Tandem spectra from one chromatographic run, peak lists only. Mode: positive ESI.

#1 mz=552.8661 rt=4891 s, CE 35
pk 363.2192 14
pk 374.2036 33
pk 404.2360 60
pk 405.4434 54
pk 424.4594 21
pk 483.8174 13
pk 494.8614 23
pk 495.6744 19
pk 496.3633 15
pk 500.9798 32
pk 504.2941 22
pk 506.2468 25
pk 507.8081 26
pk 510.6160 29
pk 516.2341 25
pk 517.3755 22
pk 534.5906 100
pk 535.3391 82

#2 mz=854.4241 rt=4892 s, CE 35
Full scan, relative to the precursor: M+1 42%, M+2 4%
pk 547.3757 16
pk 548.4847 6
pk 675.4296 2
pk 693.4990 29
pk 694.5562 14
pk 707.4827 13
pk 708.4363 6
pk 725.4258 30
pk 726.5040 11
pk 779.4882 12
pk 780.6352 7
pk 804.5293 5
pk 822.5875 3
pk 836.5396 100
pk 837.6246 28

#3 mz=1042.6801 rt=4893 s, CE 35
pk 502.4613 24
pk 503.4760 39
pk 504.5172 18
pk 520.3376 56
pk 521.3961 100
pk 522.3483 63
pk 523.3942 5
pk 534.4965 4
pk 535.4115 4
pk 536.4336 5
pk 704.3904 10
pk 705.3655 12
pk 982.6785 3

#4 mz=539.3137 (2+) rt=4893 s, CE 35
pk 240.1872 37
pk 337.3592 19
pk 371.1671 16
pk 455.4428 10
pk 479.4835 5
pk 499.2891 10
pk 501.1009 12
pk 502.4347 47
pk 510.0412 100
pk 520.4055 9
pk 521.4470 12
pk 558.4150 17
pk 682.4082 23
pk 838.5561 45
pk 839.6030 8
pk 915.3489 6
pk 974.5829 54
pk 975.6040 24

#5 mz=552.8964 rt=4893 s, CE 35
pk 270.1406 11
pk 276.2941 43
pk 374.1069 37
pk 405.3481 100
pk 407.3072 22
pk 408.4397 31
pk 480.3528 9
pk 496.5922 14
pk 506.2717 34
pk 507.4890 10
pk 519.5473 12
pk 520.6883 10
pk 521.5179 14
pk 524.3928 17
pk 525.7023 9
pk 534.5248 32
pk 535.3998 27
pk 537.5221 27

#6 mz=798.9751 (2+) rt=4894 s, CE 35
pk 502.5471 5
pk 509.9001 4
pk 539.4799 100
pk 558.3554 3
pk 631.0486 8
pk 651.4296 8
pk 669.4581 4
pk 682.2991 3
pk 770.6174 3
pk 780.6667 7
pk 781.3859 7
pk 838.5875 4
pk 974.6837 21
pk 975.6087 2
pk 1063.6030 4
pk 1157.6266 3
pk 1493.8190 54
pk 1494.9326 14

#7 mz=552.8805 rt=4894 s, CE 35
pk 374.2053 31
pk 390.4624 22
pk 399.4758 35
pk 403.1443 33
pk 405.3559 32
pk 436.9303 18
pk 447.8038 22
pk 449.5298 16
pk 450.7885 47
pk 465.5316 21
pk 479.5453 23
pk 495.5036 28
pk 497.4702 17
pk 507.6514 19
pk 520.5878 32
pk 522.9208 15
pk 534.2267 15
pk 535.4597 100

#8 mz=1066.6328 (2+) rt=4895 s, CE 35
pk 471.3163 35
pk 502.4512 23
pk 520.2685 61
pk 574.3341 73
pk 676.4875 28
pk 677.3361 100
pk 806.5365 21
pk 1039.5070 60
pk 1040.6599 21
pk 1092.0225 15
pk 1093.1552 43
pk 1093.8325 24
pk 1107.5255 24
pk 1509.6691 24
pk 1598.7191 24
pk 1611.8444 22
pk 1612.9508 62
pk 1614.1196 15

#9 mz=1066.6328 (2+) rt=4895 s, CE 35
pk 471.2883 12
pk 502.4791 28
pk 520.4382 31
pk 574.3616 43
pk 575.4136 14
pk 677.3506 100
pk 678.3164 13
pk 1004.6409 15
pk 1039.4332 26
pk 1040.5750 11
pk 1092.7538 12
pk 1093.4673 34
pk 1094.5254 13
pk 1107.6285 31
pk 1137.6055 12
pk 1553.4896 16
pk 1612.7772 44
pk 1613.8077 30

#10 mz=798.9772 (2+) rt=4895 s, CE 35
pk 455.4323 3
pk 502.5465 4
pk 510.2559 6
pk 534.4803 3
pk 539.4156 100
pk 540.0604 24
pk 631.0090 3
pk 682.3506 3
pk 781.6874 8
pk 782.5612 3
pk 838.8076 5
pk 974.5381 17
pk 975.6802 9
pk 1063.9272 3
pk 1157.8187 4
pk 1493.8158 49
pk 1494.8469 30
pk 1495.8380 5

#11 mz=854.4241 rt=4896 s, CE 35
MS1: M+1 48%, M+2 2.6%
pk 547.3933 7
pk 548.3508 11
pk 549.4830 6
pk 676.4038 8
pk 693.5756 5
pk 694.5463 27
pk 695.6129 11
pk 707.9995 6
pk 708.6052 10
pk 709.4812 8
pk 725.4455 4
pk 726.3864 31
pk 727.3620 6
pk 780.6324 15
pk 781.5976 3
pk 823.4796 5
pk 837.5353 100
pk 838.5120 37

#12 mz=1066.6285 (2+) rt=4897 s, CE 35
pk 502.4771 23
pk 520.2542 57
pk 574.3225 53
pk 675.3591 10
pk 676.2716 9
pk 677.3355 100
pk 806.6964 20
pk 1004.7726 17
pk 1039.5713 52
pk 1092.4918 26
pk 1093.4581 57
pk 1105.5640 10
pk 1107.6375 22
pk 1509.0360 10
pk 1509.8756 15
pk 1597.8411 20
pk 1610.8893 9
pk 1612.6100 87

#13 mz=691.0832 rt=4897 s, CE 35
pk 288.2815 11
pk 361.3790 10
pk 504.5129 13
pk 505.4947 100
pk 506.5385 20
pk 528.7085 10
pk 546.9584 18
pk 576.7146 9
pk 590.5229 12
pk 592.5243 13
pk 644.5754 18
pk 648.5883 12
pk 653.8758 13
pk 654.6359 17
pk 655.6224 11
pk 658.4193 21
pk 672.1631 50
pk 673.2015 26

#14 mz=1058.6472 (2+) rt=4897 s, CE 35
pk 502.5119 4
pk 509.9407 5
pk 534.3909 3
pk 539.4218 26
pk 540.0217 12
pk 799.2665 100
pk 890.9813 2
pk 974.5909 4
pk 1040.4153 6
pk 1157.6965 2
pk 1201.7493 2
pk 1493.8544 15
pk 1494.9156 13
pk 1582.8540 16
pk 1584.0026 9

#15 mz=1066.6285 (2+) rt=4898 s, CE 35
pk 471.2334 10
pk 502.4257 21
pk 520.3604 36
pk 574.3699 62
pk 677.3168 100
pk 678.3118 18
pk 1039.5957 27
pk 1040.6759 25
pk 1092.8030 28
pk 1093.4803 28
pk 1094.7206 12
pk 1107.6631 31
pk 1508.5900 17
pk 1509.8945 15
pk 1553.6036 15
pk 1554.7228 14
pk 1612.7013 75
pk 1613.8757 28

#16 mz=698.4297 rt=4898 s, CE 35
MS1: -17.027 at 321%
pk 378.3554 6
pk 391.3015 21
pk 423.2744 12
pk 448.4788 6
pk 494.2608 10
pk 499.2798 8
pk 506.9500 9
pk 551.5057 33
pk 566.8430 8
pk 569.4590 100
pk 576.5484 6
pk 584.4786 8
pk 612.7957 7
pk 623.4292 10
pk 654.4659 8
pk 662.2936 6
pk 679.7245 16
pk 680.5650 21

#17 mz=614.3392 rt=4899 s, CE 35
pk 325.2327 20
pk 338.1999 21
pk 353.3436 18
pk 381.1592 21
pk 385.2703 18
pk 431.8253 23
pk 457.3738 12
pk 486.1373 14
pk 499.4581 12
pk 555.5682 18
pk 557.5715 12
pk 567.8502 31
pk 581.5639 12
pk 582.1868 12
pk 595.3663 68
pk 596.6202 100
pk 597.5059 23
pk 606.1880 15

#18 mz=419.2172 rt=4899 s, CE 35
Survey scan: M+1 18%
pk 190.1228 13
pk 203.0714 10
pk 245.2098 11
pk 249.1682 9
pk 273.2548 100
pk 274.2199 10
pk 290.2086 29
pk 308.2755 19
pk 356.2532 11
pk 373.3352 19
pk 374.2746 26
pk 375.4491 9
pk 383.2796 9
pk 384.3707 33
pk 390.4160 16
pk 391.3206 19
pk 401.3302 74
pk 402.2381 26

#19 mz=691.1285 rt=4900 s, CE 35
pk 412.3300 10
pk 438.3999 9
pk 450.2253 10
pk 502.3950 12
pk 503.5425 22
pk 505.3809 100
pk 506.3160 17
pk 519.6534 10
pk 539.5458 11
pk 561.5475 10
pk 569.7374 13
pk 595.5961 9
pk 644.7171 21
pk 646.3503 9
pk 654.7376 12
pk 658.3564 11
pk 672.4971 73
pk 674.2167 14

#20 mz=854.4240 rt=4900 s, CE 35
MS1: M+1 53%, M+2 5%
pk 547.3006 4
pk 548.3931 15
pk 549.3020 2
pk 623.5110 2
pk 676.5642 4
pk 693.7214 7
pk 694.5654 35
pk 695.4740 8
pk 707.5933 3
pk 708.5454 14
pk 709.6229 7
pk 725.5465 7
pk 726.4222 24
pk 727.4844 12
pk 780.5317 8
pk 781.6502 4
pk 837.5112 100
pk 838.5737 26

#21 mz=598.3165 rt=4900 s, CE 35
pk 184.9762 5
pk 244.0556 5
pk 262.0594 100
pk 579.7160 3
pk 580.6265 4

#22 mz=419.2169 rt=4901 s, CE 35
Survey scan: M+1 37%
pk 190.0677 16
pk 203.1930 10
pk 208.0804 9
pk 272.1738 20
pk 273.1408 100
pk 274.1790 11
pk 290.2046 26
pk 308.3027 16
pk 340.2343 10
pk 356.2285 12
pk 357.3390 9
pk 373.2276 20
pk 374.2493 28
pk 384.2826 24
pk 390.2686 9
pk 391.2343 18
pk 401.2608 75
pk 402.2105 33

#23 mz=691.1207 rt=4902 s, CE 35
pk 227.2358 8
pk 228.0432 10
pk 369.4205 9
pk 387.4241 11
pk 412.3088 8
pk 459.1730 9
pk 463.7263 8
pk 503.6510 32
pk 505.3121 100
pk 506.3297 18
pk 544.4316 8
pk 548.1271 11
pk 603.3674 31
pk 632.1107 12
pk 646.6768 7
pk 672.6439 21
pk 673.3635 17
pk 681.9592 7

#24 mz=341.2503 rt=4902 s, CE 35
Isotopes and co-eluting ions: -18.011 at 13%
pk 108.9826 4
pk 135.0134 3
pk 147.1356 3
pk 149.1509 3
pk 151.1580 2
pk 157.1543 2
pk 161.1080 2
pk 162.9888 2
pk 175.0606 3
pk 204.8516 2
pk 245.2636 4
pk 256.1279 4
pk 299.2135 5
pk 305.3421 5
pk 313.2163 6
pk 323.2332 100
pk 324.1717 3
pk 325.3138 2

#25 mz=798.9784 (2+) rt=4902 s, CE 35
pk 502.5464 4
pk 509.9398 7
pk 510.6225 2
pk 539.4479 100
pk 540.1241 23
pk 558.2811 2
pk 631.0203 5
pk 682.2004 2
pk 780.4114 2
pk 781.3782 6
pk 782.2139 5
pk 974.6409 16
pk 975.9722 3
pk 1063.5759 2
pk 1493.8301 44
pk 1494.9542 27

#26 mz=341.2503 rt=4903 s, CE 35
pk 109.0071 2
pk 143.0249 3
pk 148.9941 4
pk 173.0954 2
pk 174.9621 4
pk 189.0583 2
pk 231.2500 3
pk 323.2560 100

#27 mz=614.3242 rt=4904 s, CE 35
pk 305.0447 42
pk 311.1630 25
pk 366.7307 30
pk 410.7023 25
pk 416.3765 27
pk 459.5398 25
pk 463.4795 32
pk 475.5776 24
pk 483.9602 29
pk 512.8132 32
pk 532.0610 25
pk 550.4170 26
pk 563.4645 30
pk 571.5717 27
pk 595.5986 100
pk 596.5143 98
pk 597.6260 65
pk 604.3514 25

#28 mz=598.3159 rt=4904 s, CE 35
pk 184.9908 7
pk 202.9154 2
pk 244.0768 5
pk 262.0296 100
pk 579.3633 2
pk 580.5779 3

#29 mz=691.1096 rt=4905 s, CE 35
pk 259.0711 4
pk 263.3204 8
pk 460.1433 6
pk 469.6629 5
pk 477.0345 8
pk 503.5213 14
pk 504.3704 6
pk 505.3801 100
pk 506.4068 6
pk 607.5114 6
pk 633.8700 6
pk 637.1951 7
pk 646.6182 5
pk 654.4494 4
pk 655.5714 6
pk 672.4883 17
pk 673.5903 21
pk 674.3334 7

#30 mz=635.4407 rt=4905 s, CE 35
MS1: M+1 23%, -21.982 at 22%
pk 409.2969 10
pk 423.3101 4
pk 425.4301 3
pk 584.8013 3
pk 585.4857 24
pk 602.5924 2
pk 603.4793 5
pk 617.3833 100

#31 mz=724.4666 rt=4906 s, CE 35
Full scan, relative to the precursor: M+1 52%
pk 403.3356 9
pk 463.4363 3
pk 479.5846 4
pk 481.3306 24
pk 482.3195 17
pk 483.3426 5
pk 498.4347 100
pk 585.4710 3
pk 679.4956 2
pk 680.4733 3
pk 705.4202 3
pk 706.4899 4
pk 707.5840 4

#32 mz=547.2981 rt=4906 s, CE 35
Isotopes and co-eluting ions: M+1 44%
pk 242.7333 25
pk 346.9571 22
pk 379.3512 31
pk 460.7916 18
pk 463.4443 20
pk 467.7310 38
pk 485.0711 18
pk 499.3721 23
pk 500.4701 17
pk 502.3577 53
pk 515.2144 30
pk 519.3674 30
pk 520.3397 54
pk 524.2285 27
pk 528.6913 30
pk 529.4708 100
pk 530.4544 56
pk 538.0643 38

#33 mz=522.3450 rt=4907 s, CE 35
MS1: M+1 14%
pk 184.0333 100
pk 185.0347 27
pk 186.1268 8
pk 503.4305 76
pk 504.4241 34

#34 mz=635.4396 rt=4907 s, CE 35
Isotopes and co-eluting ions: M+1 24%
pk 409.2950 10
pk 585.4175 30
pk 602.4181 2
pk 603.3713 6
pk 617.3983 100
pk 618.2991 2

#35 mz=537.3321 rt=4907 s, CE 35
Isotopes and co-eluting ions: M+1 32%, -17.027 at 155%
pk 183.9454 50
pk 185.2056 26
pk 237.2659 26
pk 240.2863 22
pk 281.2889 28
pk 397.7485 21
pk 403.2064 84
pk 407.9293 21
pk 463.4469 32
pk 477.4617 36
pk 480.9941 28
pk 493.1844 28
pk 495.4725 32
pk 502.5904 29
pk 514.2059 34
pk 518.8372 36
pk 519.5267 100
pk 520.4883 54

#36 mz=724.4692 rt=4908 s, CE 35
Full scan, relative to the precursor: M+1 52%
pk 277.2899 3
pk 403.3481 4
pk 404.2996 2
pk 405.3962 2
pk 464.4355 3
pk 479.4124 4
pk 481.4291 24
pk 482.3133 12
pk 483.4063 6
pk 498.4687 100
pk 679.1655 4
pk 680.3908 3
pk 705.7176 7
pk 706.5511 8
pk 707.5038 4

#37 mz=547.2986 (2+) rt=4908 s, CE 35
pk 273.3282 32
pk 293.5746 21
pk 329.5589 20
pk 463.2982 28
pk 479.4845 29
pk 487.4084 41
pk 502.4281 47
pk 504.6678 25
pk 510.2809 27
pk 520.4916 90
pk 523.8571 49
pk 528.4500 31
pk 529.4026 100
pk 530.2445 23
pk 537.9365 48
pk 574.4230 38
pk 583.0049 43
pk 989.3977 46

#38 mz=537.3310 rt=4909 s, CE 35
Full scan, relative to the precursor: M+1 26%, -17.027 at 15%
pk 184.0562 21
pk 296.0302 15
pk 323.2548 15
pk 341.3923 16
pk 368.7178 20
pk 375.6599 14
pk 403.3780 87
pk 422.3712 16
pk 435.5145 17
pk 455.4301 16
pk 474.9844 20
pk 479.4476 20
pk 490.3053 17
pk 505.1841 20
pk 507.3888 18
pk 518.4208 46
pk 519.4131 100
pk 520.6169 24

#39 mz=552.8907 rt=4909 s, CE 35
pk 310.1081 16
pk 374.3895 18
pk 403.1141 31
pk 405.3666 97
pk 406.3362 13
pk 422.7375 16
pk 423.4307 17
pk 467.7068 17
pk 477.3563 23
pk 494.2669 11
pk 495.5104 26
pk 506.2306 24
pk 515.7117 19
pk 516.5588 17
pk 524.5130 17
pk 534.2321 100
pk 535.3997 29
pk 543.2053 16

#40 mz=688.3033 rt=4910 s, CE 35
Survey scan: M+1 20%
pk 227.1557 5
pk 261.1447 3
pk 359.0389 2
pk 412.2810 5
pk 503.3505 100
pk 601.2989 7
pk 670.1126 8

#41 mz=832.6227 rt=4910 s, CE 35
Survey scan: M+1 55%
pk 419.3905 9
pk 420.3835 3
pk 496.4800 100
pk 497.4441 30

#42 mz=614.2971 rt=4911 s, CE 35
pk 253.2285 23
pk 435.4594 20
pk 462.2405 23
pk 472.8751 28
pk 475.0065 16
pk 498.3629 42
pk 514.5681 20
pk 535.4426 17
pk 553.3626 20
pk 554.7472 32
pk 556.5019 23
pk 557.1640 22
pk 558.3416 27
pk 576.2160 19
pk 595.4088 69
pk 596.3240 100
pk 597.4406 36
pk 605.1147 23

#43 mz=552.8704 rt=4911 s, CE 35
pk 374.2344 45
pk 381.1597 15
pk 403.2842 18
pk 404.4116 31
pk 405.3140 90
pk 406.2623 15
pk 423.1359 27
pk 477.0676 25
pk 488.3679 12
pk 491.1448 11
pk 496.5211 10
pk 505.8795 13
pk 506.4902 24
pk 508.3920 11
pk 516.6251 10
pk 521.5131 11
pk 534.3443 100
pk 535.3565 23

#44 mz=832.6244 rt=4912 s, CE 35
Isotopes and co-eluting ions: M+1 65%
pk 419.3112 11
pk 496.4266 100

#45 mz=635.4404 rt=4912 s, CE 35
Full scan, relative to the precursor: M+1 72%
pk 409.2864 10
pk 410.3629 4
pk 584.8058 4
pk 585.4370 18
pk 586.5189 8
pk 603.4102 6
pk 617.4034 100
pk 618.4003 44

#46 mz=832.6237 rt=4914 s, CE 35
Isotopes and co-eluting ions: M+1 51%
pk 419.4241 8
pk 496.5002 100

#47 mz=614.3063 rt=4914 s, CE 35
pk 280.0794 13
pk 333.0884 15
pk 340.9529 14
pk 425.4165 14
pk 475.9528 27
pk 487.1789 22
pk 525.5148 17
pk 535.2336 13
pk 553.5497 23
pk 557.5389 23
pk 568.8697 23
pk 577.5229 22
pk 578.5110 14
pk 581.5634 25
pk 582.2039 18
pk 595.5330 100
pk 596.4377 73
pk 604.7843 39

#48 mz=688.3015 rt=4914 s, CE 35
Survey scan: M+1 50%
pk 227.1141 5
pk 261.2466 4
pk 359.0339 2
pk 412.2589 5
pk 446.1982 2
pk 503.3953 100
pk 601.2426 8
pk 669.4824 4
pk 670.3886 5

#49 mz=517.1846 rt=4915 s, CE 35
pk 161.1021 6
pk 291.1328 35
pk 295.2540 3
pk 323.2657 100
pk 329.3503 3
pk 459.4615 2
pk 473.4830 3
pk 498.3978 14
pk 499.3972 17
pk 508.2275 8

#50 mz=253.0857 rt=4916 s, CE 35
pk 123.0695 7
pk 129.0182 5
pk 137.1207 5
pk 151.0072 100
pk 151.9859 5
pk 175.1314 11
pk 179.1768 10
pk 193.1572 7
pk 194.0960 7
pk 195.1499 9
pk 197.2220 13
pk 207.1526 6
pk 209.0036 9
pk 217.2306 13
pk 225.1118 27
pk 234.1286 6
pk 235.1254 66
pk 238.1156 18

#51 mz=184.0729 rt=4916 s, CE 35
pk 59.9959 12
pk 70.9560 3
pk 85.9827 100
pk 124.8901 29
pk 147.9222 3
pk 165.9779 8

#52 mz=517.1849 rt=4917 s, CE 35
pk 160.9789 9
pk 199.0658 2
pk 291.1857 34
pk 323.2209 100
pk 329.0726 3
pk 380.2150 2
pk 441.3979 2
pk 471.1600 2
pk 473.2189 2
pk 488.2454 3
pk 498.4336 13
pk 499.3837 18

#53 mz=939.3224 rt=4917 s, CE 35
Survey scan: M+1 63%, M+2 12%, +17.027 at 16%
pk 277.1973 29
pk 543.7585 26
pk 586.1283 25
pk 631.4219 37
pk 661.3668 23
pk 662.0269 26
pk 664.4030 22
pk 790.6796 23
pk 791.9155 33
pk 792.7514 23
pk 799.8226 27
pk 809.2778 66
pk 822.5130 26
pk 831.5826 43
pk 893.4684 30
pk 905.7596 22
pk 920.5403 100
pk 921.5560 93

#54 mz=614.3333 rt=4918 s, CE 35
pk 381.3074 29
pk 418.7142 25
pk 426.3708 38
pk 444.4820 28
pk 462.0854 29
pk 483.8969 29
pk 493.6616 29
pk 504.3941 32
pk 523.2677 56
pk 539.3564 30
pk 549.7968 30
pk 554.5643 30
pk 578.4695 38
pk 581.5744 82
pk 586.4913 38
pk 595.5027 77
pk 596.5258 100
pk 597.1962 48

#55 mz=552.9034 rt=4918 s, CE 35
pk 183.1384 5
pk 358.1969 5
pk 374.2297 82
pk 400.8992 5
pk 404.4045 13
pk 405.3135 52
pk 406.3589 18
pk 419.3363 5
pk 423.0842 14
pk 468.3190 5
pk 476.8556 5
pk 494.5977 6
pk 506.3751 47
pk 509.2549 6
pk 520.3981 8
pk 521.7614 6
pk 534.2428 100
pk 535.4279 28

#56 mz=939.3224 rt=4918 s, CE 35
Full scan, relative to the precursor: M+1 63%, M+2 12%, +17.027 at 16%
pk 307.2852 15
pk 615.1906 15
pk 632.6846 40
pk 633.8346 23
pk 662.1277 25
pk 681.4794 13
pk 684.1353 31
pk 757.4185 17
pk 760.5951 16
pk 775.6013 16
pk 792.2610 27
pk 819.2029 12
pk 862.2188 13
pk 880.2155 20
pk 896.1658 16
pk 903.1959 16
pk 921.5640 100
pk 922.4079 57

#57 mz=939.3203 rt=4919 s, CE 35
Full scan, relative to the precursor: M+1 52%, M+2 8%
pk 328.1629 22
pk 454.1757 24
pk 467.7324 23
pk 479.4019 22
pk 529.4190 34
pk 531.1282 29
pk 563.5954 26
pk 614.4534 21
pk 631.7142 49
pk 632.4786 25
pk 753.3820 53
pk 791.5817 82
pk 809.4011 31
pk 864.5908 34
pk 878.3157 26
pk 879.9072 54
pk 920.3282 100
pk 921.7488 35

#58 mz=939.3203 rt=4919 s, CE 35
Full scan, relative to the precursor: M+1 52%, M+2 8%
pk 563.2855 29
pk 598.4723 37
pk 629.2844 27
pk 632.3712 48
pk 663.2963 58
pk 749.3518 34
pk 761.6389 28
pk 792.7332 57
pk 801.2516 71
pk 811.5068 28
pk 818.6631 36
pk 881.5753 36
pk 894.5360 40
pk 903.6229 27
pk 907.9932 28
pk 921.6384 58
pk 922.4811 100
pk 923.4207 39

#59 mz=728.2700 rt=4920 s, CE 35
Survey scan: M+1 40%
pk 377.4257 28
pk 381.2834 23
pk 465.1576 30
pk 503.3798 23
pk 505.2092 22
pk 540.0556 22
pk 548.4400 28
pk 595.8915 21
pk 646.9993 25
pk 654.1326 32
pk 681.4902 35
pk 684.2676 32
pk 695.6694 37
pk 700.4238 25
pk 709.4518 87
pk 710.5254 100
pk 711.6553 24
pk 715.2219 35

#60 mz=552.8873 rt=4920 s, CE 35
pk 374.1913 76
pk 375.1685 6
pk 403.1866 11
pk 404.3310 12
pk 405.3003 51
pk 406.3613 15
pk 423.1738 20
pk 469.2995 9
pk 477.4159 8
pk 478.8134 5
pk 491.6851 6
pk 496.3616 5
pk 506.3742 32
pk 507.5151 6
pk 516.9295 7
pk 534.2740 100
pk 535.3881 21
pk 543.6344 7

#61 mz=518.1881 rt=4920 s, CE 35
pk 161.0496 8
pk 184.2034 7
pk 276.2121 7
pk 291.2563 42
pk 292.2567 36
pk 323.2677 85
pk 324.2835 100
pk 378.3371 7
pk 411.4467 7
pk 426.3976 8
pk 444.3406 7
pk 472.3394 11
pk 474.4902 9
pk 482.7534 13
pk 486.6856 9
pk 499.4376 43
pk 500.4007 64
pk 508.8338 8

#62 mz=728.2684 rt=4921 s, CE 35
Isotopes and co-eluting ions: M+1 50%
pk 455.3176 42
pk 465.2288 55
pk 483.7820 49
pk 497.4619 41
pk 539.6243 48
pk 540.8510 46
pk 542.6009 80
pk 565.8769 43
pk 637.5026 43
pk 654.4189 56
pk 684.3561 92
pk 685.8312 46
pk 695.5499 71
pk 696.4140 43
pk 699.7108 47
pk 709.6146 94
pk 710.4033 100
pk 711.1496 55

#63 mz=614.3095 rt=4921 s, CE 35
pk 350.0751 20
pk 373.9779 29
pk 383.4116 31
pk 439.2982 21
pk 453.1725 36
pk 494.1418 24
pk 515.2610 32
pk 525.9695 19
pk 540.6197 44
pk 541.3989 20
pk 557.6468 23
pk 567.2333 31
pk 570.4578 30
pk 581.2501 27
pk 582.2906 29
pk 586.5505 21
pk 595.4122 100
pk 596.3846 96

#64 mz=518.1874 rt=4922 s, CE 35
pk 161.0796 15
pk 162.1290 9
pk 291.2470 36
pk 292.1306 29
pk 323.1920 72
pk 324.2349 100
pk 335.3839 10
pk 356.2719 6
pk 389.4631 8
pk 405.4846 9
pk 429.4715 6
pk 443.2258 9
pk 471.5291 7
pk 472.2033 17
pk 486.4717 6
pk 495.8711 7
pk 499.4495 31
pk 500.5162 42

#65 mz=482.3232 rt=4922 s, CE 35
pk 183.9898 34
pk 464.3927 100

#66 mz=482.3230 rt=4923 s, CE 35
pk 184.0909 37
pk 464.4063 100
pk 465.3098 3

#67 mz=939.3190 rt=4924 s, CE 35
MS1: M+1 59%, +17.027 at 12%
pk 379.4186 22
pk 545.6046 20
pk 563.4348 37
pk 567.3217 22
pk 598.4001 100
pk 631.5837 23
pk 633.9202 42
pk 729.1876 69
pk 754.7508 21
pk 775.8726 23
pk 789.5264 39
pk 794.5885 23
pk 811.7600 87
pk 839.6667 26
pk 861.4251 34
pk 904.2426 27
pk 922.5013 44
pk 923.4234 59

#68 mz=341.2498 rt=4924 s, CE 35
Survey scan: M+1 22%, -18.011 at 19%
pk 109.0382 2
pk 247.2725 3
pk 284.3086 2
pk 307.1684 11
pk 325.2637 100
pk 326.3152 3

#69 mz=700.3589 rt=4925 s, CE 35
pk 339.3056 4
pk 341.2808 2
pk 367.2876 2
pk 393.2653 8
pk 409.2439 6
pk 417.8555 3
pk 425.1250 8
pk 468.2698 5
pk 538.2624 3
pk 553.4193 14
pk 569.6704 3
pk 571.3227 100
pk 625.5599 29
pk 681.4833 4
pk 682.5709 8

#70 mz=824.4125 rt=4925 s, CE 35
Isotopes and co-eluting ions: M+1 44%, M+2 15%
pk 266.9878 5
pk 308.1523 11
pk 453.4744 5
pk 481.3417 5
pk 499.3753 8
pk 515.3358 6
pk 641.5085 7
pk 644.6690 5
pk 659.3782 6
pk 669.5662 26
pk 677.3475 8
pk 695.2723 17
pk 744.3143 10
pk 749.5649 7
pk 763.4827 5
pk 788.4525 26
pk 805.5251 16
pk 806.5214 100

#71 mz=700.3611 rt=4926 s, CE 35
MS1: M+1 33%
pk 263.2357 2
pk 365.3682 2
pk 409.3195 5
pk 425.2417 8
pk 468.3416 6
pk 475.4072 3
pk 520.3216 3
pk 538.3107 2
pk 553.4278 17
pk 571.3459 100
pk 625.4530 26
pk 681.7437 9
pk 682.5394 6

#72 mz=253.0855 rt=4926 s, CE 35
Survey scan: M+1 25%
pk 123.0203 8
pk 129.0130 9
pk 137.1630 8
pk 147.0187 9
pk 151.0595 100
pk 167.1443 7
pk 169.0650 8
pk 175.1155 7
pk 191.1259 7
pk 193.1460 7
pk 195.1696 8
pk 197.1405 8
pk 207.2160 9
pk 208.9986 12
pk 211.0942 10
pk 217.1151 14
pk 225.1794 27
pk 238.1356 17

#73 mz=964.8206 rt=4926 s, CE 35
pk 356.9360 26
pk 441.7739 29
pk 447.4513 25
pk 525.7256 21
pk 526.4886 27
pk 545.5984 32
pk 596.5677 27
pk 624.3761 22
pk 699.7966 26
pk 739.8984 31
pk 799.3067 36
pk 800.7109 22
pk 878.3834 32
pk 920.8385 50
pk 932.9985 58
pk 937.8495 39
pk 946.3260 100
pk 947.7871 58

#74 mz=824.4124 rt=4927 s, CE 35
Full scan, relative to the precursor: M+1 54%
pk 308.0674 34
pk 453.2614 9
pk 498.9214 8
pk 644.8571 10
pk 659.6661 17
pk 669.5277 25
pk 676.6009 10
pk 677.6069 8
pk 694.5455 15
pk 695.3942 16
pk 708.4543 10
pk 713.5673 11
pk 744.7306 10
pk 787.9501 7
pk 788.5604 44
pk 805.0023 10
pk 805.8513 61
pk 806.4870 100

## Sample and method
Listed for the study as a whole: Petroselinum crispum, blank sample
Mass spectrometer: LTQ-FT (Thermo Fisher Scientific)
Sample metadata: organism: Petroselinum crispum; treatment: cultivation shelf grown; cultivar: Paramount; tissue: root
Title: LC-MS analysis of parsley
